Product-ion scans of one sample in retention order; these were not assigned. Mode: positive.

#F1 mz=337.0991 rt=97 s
[243.0466  5 / 235.0748  11 / 235.0173  5 / 225.0294  6 / 221.0327  7 / 217.0095  5 / 209.0388  51 / 203.0177  8 / 199.0163  8 / 192.0300  8 / 191.0867  6 / 191.0285  100 / 181.0079  35 / 179.0488  8 / 166.0864  5 / 165.0410  6 / 163.0405  12 / 162.9957  7 / 162.0402  4 / 161.0403  5 / 153.0164  18 / 151.0156  14 / 137.0194  8 / 136.0743  6 / 135.0449  7 / 133.0055  9 / 129.0537  9 / 101.0233  37]

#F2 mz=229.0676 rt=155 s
[196.0746  5 / 188.0695  5 / 169.0873  7 / 168.0802  27 / 167.0692  6 / 159.1002  13 / 158.0955  100 / 157.0873  16 / 156.0818  17 / 155.0635  7 / 154.0636  16 / 149.0090  4 / 146.0611  10 / 144.0756  7 / 143.0717  57 / 141.0713  5 / 135.0218  7 / 130.0632  19 / 125.0182  5]

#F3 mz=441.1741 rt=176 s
[441.1724  100 / 349.0889  9 / 204.0772  5 / 147.0437  11]

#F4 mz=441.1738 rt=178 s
[441.1716  100 / 349.0893  9 / 277.0636  5 / 204.0737  5 / 147.0445  15]

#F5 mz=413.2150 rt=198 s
[413.2146  51 / 281.1091  17 / 280.1037  100 / 252.0724  11 / 234.0972  5 / 220.0824  7 / 206.0640  8 / 188.0551  17 / 187.1460  5 / 162.0767  22 / 136.0628  10 / 120.0796  5]

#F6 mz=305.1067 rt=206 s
[247.0484  7 / 237.0281  17 / 227.0073  6 / 219.0166  9 / 210.0650  47 / 209.0313  6 / 208.9958  18 / 196.0492  41 / 191.0264  10 / 190.9868  13 / 182.0341  33 / 177.0230  7 / 173.0137  7 / 172.9760  9 / 168.0346  53 / 163.0257  5 / 161.0270  5 / 159.0318  10 / 156.0165  6 / 154.0190  67 / 149.0091  13 / 147.0122  6 / 145.0144  9 / 142.0378  61 / 140.0046  56 / 133.0335  19 / 130.9993  9 / 128.0226  75 / 127.0155  11 / 126.0071  25 / 119.0168  22 / 117.0028  8 / 114.0071  100 / 110.0120  6 / 105.0026  22 / 95.9966  7]

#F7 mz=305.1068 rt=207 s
[255.0398  6 / 247.0514  6 / 237.0293  17 / 227.0058  9 / 219.0189  9 / 210.0640  33 / 209.0300  6 / 208.9974  20 / 196.0482  33 / 191.0248  19 / 190.9881  16 / 182.0326  29 / 177.0256  10 / 168.0359  56 / 163.0249  11 / 161.0308  6 / 155.0015  8 / 154.0201  65 / 149.0083  17 / 145.0131  6 / 143.1175  7 / 142.0385  62 / 142.0017  9 / 140.0048  52 / 133.0319  9 / 130.9991  6 / 128.0226  100 / 127.0138  10 / 126.0072  32 / 123.0133  7 / 119.0186  22 / 117.0019  9 / 114.0067  95 / 105.0025  26 / 95.9953  6 / 86.0976  6]

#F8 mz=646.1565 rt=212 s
[646.1547  9 / 571.1228  11 / 517.1104  5 / 414.0812  5 / 393.0720  6 / 321.0519  7 / 274.1049  4 / 264.0308  20 / 236.0370  8 / 219.0123  5 / 211.0710  18 / 207.0081  5 / 199.0700  12 / 195.0117  17 / 179.0142  5 / 146.0599  6 / 145.0604  100 / 130.0483  5]

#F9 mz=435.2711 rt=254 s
[399.2417  11 / 395.1090  9 / 381.2316  5 / 352.2281  7 / 351.2281  18 / 343.0803  6 / 317.0657  5 / 273.0734  4 / 243.0647  6 / 230.1379  17 / 221.0416  5 / 212.1280  11 / 207.0647  6 / 192.0374  8 / 191.0333  100 / 181.0466  6 / 165.0595  5 / 164.1059  9 / 153.0163  6 / 147.0432  12 / 123.0443  13 / 121.0294  13]

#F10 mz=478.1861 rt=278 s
[318.1053  6 / 317.0999  39 / 315.1075  6 / 207.0615  5 / 195.0585  5 / 188.1030  9 / 166.0575  12 / 165.0542  100 / 147.0419  9 / 123.0416  11]

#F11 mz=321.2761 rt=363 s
[321.2752  14 / 210.1534  13 / 209.1506  100 / 127.0711  4]

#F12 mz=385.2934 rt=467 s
[385.2933  100 / 203.0539  16]

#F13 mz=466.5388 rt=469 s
[466.5352  100 / 170.9941  5]

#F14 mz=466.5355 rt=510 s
[466.5354  100 / 370.3492  1 / 369.3577  5 / 368.3530  18 / 332.1053  1 / 328.3233  3 / 312.3008  2 / 311.2953  10 / 242.2846  2 / 102.0891  1]

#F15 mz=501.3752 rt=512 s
[501.3787  100 / 203.0527  13]

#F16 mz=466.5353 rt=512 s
[466.5346  100 / 369.3581  3 / 368.3533  11 / 332.1040  1 / 329.3317  1 / 312.2973  2 / 311.2930  6 / 242.2838  2 / 102.0927  2]

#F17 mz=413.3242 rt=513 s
[413.3239  100 / 411.4724  6 / 410.4739  11]

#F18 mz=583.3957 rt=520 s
[583.3920  100 / 389.2500  4 / 203.0528  4]

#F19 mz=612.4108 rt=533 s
[612.4130  100 / 563.3705  4 / 505.3403  4 / 313.2052  4]

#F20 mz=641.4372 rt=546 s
[641.4319  100 / 505.3365  4 / 389.2549  6 / 203.0521  3 / 117.0966  4]

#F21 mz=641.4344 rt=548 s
[641.4338  100 / 283.2481  4 / 117.0960  6]

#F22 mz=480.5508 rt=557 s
[480.5504  100 / 480.2703  3 / 479.2697  10]

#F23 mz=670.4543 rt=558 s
[670.4548  100 / 622.0295  7 / 371.2332  5 / 175.1317  4]

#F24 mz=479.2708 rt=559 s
[479.2702  100]

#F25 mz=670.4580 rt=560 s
[670.4554  100 / 623.0199  4 / 622.0311  11 / 505.3310  5]

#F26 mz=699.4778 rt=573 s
[699.4733  100 / 203.0525  9]

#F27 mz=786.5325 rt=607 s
[786.5382  100 / 563.3706  3 / 505.3423  4 / 447.2923  4 / 389.2495  5 / 365.1373  3 / 284.8098  3 / 203.0512  11 / 184.0716  5 / 162.9047  3]

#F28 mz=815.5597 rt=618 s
[815.5594  100 / 737.5010  4 / 563.3754  3 / 447.2908  3 / 389.2585  4 / 337.1053  25 / 284.8176  8 / 233.1748  4 / 203.0541  11 / 157.1228  4 / 117.0928  4]

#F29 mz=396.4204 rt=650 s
[396.4223  100 / 231.0860  5 / 200.2009  7]

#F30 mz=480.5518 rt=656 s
[480.5504  100 / 464.5227  3 / 254.2849  3 / 203.0550  3]

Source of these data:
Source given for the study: food metagenome
Mass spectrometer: maXis
Study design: Global FoodOmics survey of thousands of food and beverage samples, ethanol-extracted and profiled by untargeted LC-MS/MS. It includes a cider fermentation time series of apple juice and skin sampled over fermentation days across orchards and apple varieties.
Extract: ethanol-water
Method: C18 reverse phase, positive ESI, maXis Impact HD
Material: beverage
Study: GFOP - Food - Plate1-26;28
MassIVE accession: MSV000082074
